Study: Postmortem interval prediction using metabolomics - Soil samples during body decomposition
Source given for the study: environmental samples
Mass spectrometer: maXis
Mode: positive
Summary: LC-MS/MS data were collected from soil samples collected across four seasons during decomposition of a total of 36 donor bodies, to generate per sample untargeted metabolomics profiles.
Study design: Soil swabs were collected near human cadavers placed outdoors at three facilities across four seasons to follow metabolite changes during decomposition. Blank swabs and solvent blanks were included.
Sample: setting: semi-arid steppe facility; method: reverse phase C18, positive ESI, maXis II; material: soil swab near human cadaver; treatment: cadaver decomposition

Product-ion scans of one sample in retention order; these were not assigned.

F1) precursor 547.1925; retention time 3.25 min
<peaks>
  181.050	8
  233.077	12
  337.105	100
  338.108	18
</peaks>

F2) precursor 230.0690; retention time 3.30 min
<peaks>
  87.041	23
  105.038	100
  133.088	18
  143.068	21
  150.058	47
  160.994	30
  163.028	45
  173.112	20
  181.038	22
  187.088	29
  194.085	18
  198.008	21
  211.097	21
  211.130	31
  212.103	20
  214.106	17
  215.025	41
  216.037	21
</peaks>

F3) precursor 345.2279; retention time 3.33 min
<peaks>
  109.104	10
  111.083	4
  114.055	4
  128.077	4
  139.113	7
  155.103	20
  163.075	23
  164.084	11
  173.119	100
  174.121	6
  181.048	5
  183.087	6
  202.141	5
  229.075	4
  257.178	4
  291.183	8
  327.158	4
  343.141	6
</peaks>

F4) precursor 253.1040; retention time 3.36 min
<peaks>
  95.051	3
  97.052	4
  128.139	4
  149.127	3
  181.079	3
  181.139	3
  193.194	2
  195.080	3
  209.129	3
  229.046	3
  229.073	3
  235.004	3
  235.099	5
  235.128	2
  236.166	3
  247.072	7
  247.994	2
  253.104	100
</peaks>

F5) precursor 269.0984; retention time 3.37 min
<peaks>
  94.070	8
  111.111	4
  131.068	5
  135.079	8
  147.027	7
  149.059	5
  173.116	4
  176.110	5
  188.113	5
  225.114	5
  237.039	4
  243.027	8
  247.088	6
  251.169	4
  264.075	6
  267.100	5
  267.162	11
  269.101	100
</peaks>

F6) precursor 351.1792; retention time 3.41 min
<peaks>
  95.081	6
  149.125	5
  195.056	5
  195.094	5
  196.103	9
  209.078	7
  230.937	5
  235.040	5
  235.092	41
  247.090	6
  271.164	5
  293.134	11
  332.221	7
  333.170	7
  347.126	6
  349.157	6
  349.190	24
  351.180	100
</peaks>

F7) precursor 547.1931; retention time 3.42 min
<peaks>
  233.079	12
  284.103	3
  335.159	5
  337.034	5
  337.105	100
  338.109	26
</peaks>

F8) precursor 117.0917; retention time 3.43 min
<peaks>
  87.047	8
  89.062	14
  99.047	5
  107.074	4
  117.093	100
</peaks>

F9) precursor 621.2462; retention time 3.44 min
<peaks>
  103.046	16
  107.052	40
  139.116	14
  233.080	15
  265.086	14
  277.105	100
  278.116	19
  297.163	22
  305.125	14
  307.092	27
  307.165	16
  315.139	32
  321.148	14
  337.101	28
  338.112	14
  365.140	16
  375.174	19
  585.185	17
</peaks>

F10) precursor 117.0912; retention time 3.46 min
<peaks>
  90.861	3
  117.091	100
</peaks>

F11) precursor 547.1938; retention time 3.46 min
<peaks>
  233.081	15
  337.105	100
  338.103	15
</peaks>

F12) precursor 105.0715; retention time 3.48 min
<peaks>
  105.035	57
  105.072	100
  105.284	3
</peaks>

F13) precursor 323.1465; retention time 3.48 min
<peaks>
  97.105	14
  125.101	8
  150.096	8
  181.045	9
  195.104	9
  196.992	8
  201.057	7
  209.117	8
  217.138	9
  245.029	8
  264.066	10
  305.085	7
  306.215	8
  307.138	9
  317.073	15
  318.100	16
  321.119	13
  323.148	100
</peaks>

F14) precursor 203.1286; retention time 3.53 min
<peaks>
  94.059	32
  105.036	24
  111.113	34
  121.104	32
  123.116	42
  139.115	100
  159.118	32
  161.090	31
  169.081	23
  169.121	38
  178.991	30
  185.125	34
  186.127	54
  187.109	43
  187.135	93
</peaks>

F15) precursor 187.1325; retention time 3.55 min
<peaks>
  91.057	11
  123.074	8
  128.097	21
  132.062	19
  141.127	14
  145.098	10
  168.074	12
  168.109	14
  169.104	10
  181.947	12
  182.106	15
  187.136	100
</peaks>

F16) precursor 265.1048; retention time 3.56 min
<peaks>
  121.087	18
  122.106	12
  142.064	12
  159.032	10
  165.051	16
  176.106	13
  181.047	10
  183.102	10
  189.170	13
  202.071	11
  205.086	11
  225.113	10
  246.148	11
  247.085	10
  248.126	10
  249.149	11
  254.000	13
  265.101	100
</peaks>

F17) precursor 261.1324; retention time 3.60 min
<peaks>
  91.050	42
  99.047	38
  133.096	85
  142.102	37
  151.045	34
  151.084	36
  151.117	33
  161.094	100
  175.030	35
  189.101	63
  197.124	31
  215.124	74
  228.143	37
  235.139	47
  242.143	44
  243.167	40
  244.152	30
  245.144	31
</peaks>

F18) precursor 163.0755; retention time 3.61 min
<peaks>
  105.034	100
  106.033	19
</peaks>

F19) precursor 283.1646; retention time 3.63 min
<peaks>
  95.082	31
  107.053	43
  114.054	31
  123.122	34
  151.072	37
  151.160	36
  170.118	53
  247.241	41
  248.256	39
  263.221	40
  264.134	36
  264.215	58
  265.254	49
  266.107	32
  266.236	32
  281.153	69
  281.182	51
  281.226	100
</peaks>

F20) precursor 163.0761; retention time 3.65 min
<peaks>
  81.031	9
  105.013	4
  105.033	15
  106.020	9
  137.015	6
  152.978	9
  163.073	100
</peaks>

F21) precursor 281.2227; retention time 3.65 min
<peaks>
  107.039	8
  125.107	16
  142.122	10
  154.059	10
  183.095	9
  195.102	10
  198.089	12
  205.097	8
  209.177	9
  247.083	16
  247.246	9
  263.138	11
  263.161	8
  263.214	13
  265.114	10
  265.254	10
  275.077	10
  281.223	100
</peaks>

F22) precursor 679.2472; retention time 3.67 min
<peaks>
  95.053	4
  131.082	4
  193.069	4
  249.114	5
  263.158	4
  335.168	4
  336.972	5
  337.002	5
  337.034	5
  337.104	63
  338.110	12
  363.176	6
  365.137	100
  365.193	5
  366.100	5
  366.140	22
  367.200	6
  381.142	4
</peaks>

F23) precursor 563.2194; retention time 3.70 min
<peaks>
  109.030	4
  167.070	5
  217.068	4
  249.053	5
  249.103	17
  250.118	5
  260.011	3
  265.086	4
  324.114	3
  335.184	4
  337.104	100
  337.190	5
  337.223	4
  338.109	19
  350.116	3
  365.081	5
  365.135	13
  366.152	4
</peaks>

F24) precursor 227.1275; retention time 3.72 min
<peaks>
  99.043	38
  105.039	30
  109.066	27
  111.078	32
  121.098	32
  148.068	23
  149.059	91
  151.114	32
  164.081	26
  168.111	36
  172.121	30
  179.072	42
  183.146	40
  191.139	35
  196.991	31
  197.089	27
  209.122	100
  209.152	23
</peaks>

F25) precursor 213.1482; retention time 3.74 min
<peaks>
  97.066	5
  106.039	7
  107.031	5
  109.068	5
  109.103	9
  149.060	6
  150.061	7
  155.082	4
  155.109	7
  156.107	5
  165.086	6
  169.064	5
  174.128	7
  177.096	5
  194.130	5
  195.130	5
  203.106	5
  213.149	100
</peaks>

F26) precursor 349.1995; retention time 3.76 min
<peaks>
  81.071	8
  87.036	6
  107.090	8
  117.077	6
  131.050	7
  153.089	8
  193.091	7
  215.061	7
  233.107	7
  270.125	7
  273.185	7
  275.212	6
  289.090	6
  305.170	6
  347.175	12
  347.242	6
  347.278	7
  349.198	100
</peaks>

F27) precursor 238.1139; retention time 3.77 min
<peaks>
  83.045	16
  95.089	12
  99.070	15
  109.102	10
  114.970	9
  141.087	14
  142.070	18
  151.098	11
  163.075	18
  167.071	11
  182.085	12
  197.081	18
  199.027	9
  213.139	12
  217.099	15
  220.243	4
  221.079	9
  238.115	100
</peaks>

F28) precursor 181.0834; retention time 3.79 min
<peaks>
  96.995	5
  109.066	9
  135.080	4
  140.029	10
  159.962	6
  163.072	10
  163.107	8
  164.975	8
  165.085	8
  173.091	6
  181.083	100
</peaks>

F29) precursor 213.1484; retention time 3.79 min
<peaks>
  95.050	7
  97.105	4
  133.068	4
  133.106	3
  140.960	3
  150.065	20
  151.032	6
  156.107	7
  169.127	6
  173.115	5
  195.140	3
  197.101	5
  197.129	1
  197.184	5
  207.051	4
  213.148	100
</peaks>

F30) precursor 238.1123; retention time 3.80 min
<peaks>
  105.029	40
  109.068	61
  125.102	31
  133.082	32
  163.075	82
  164.073	45
  175.060	44
  178.126	62
  181.054	37
  189.082	35
  193.123	100
  195.057	37
  195.141	53
  201.109	54
  220.135	45
  221.112	33
  228.114	33
  233.089	49
</peaks>
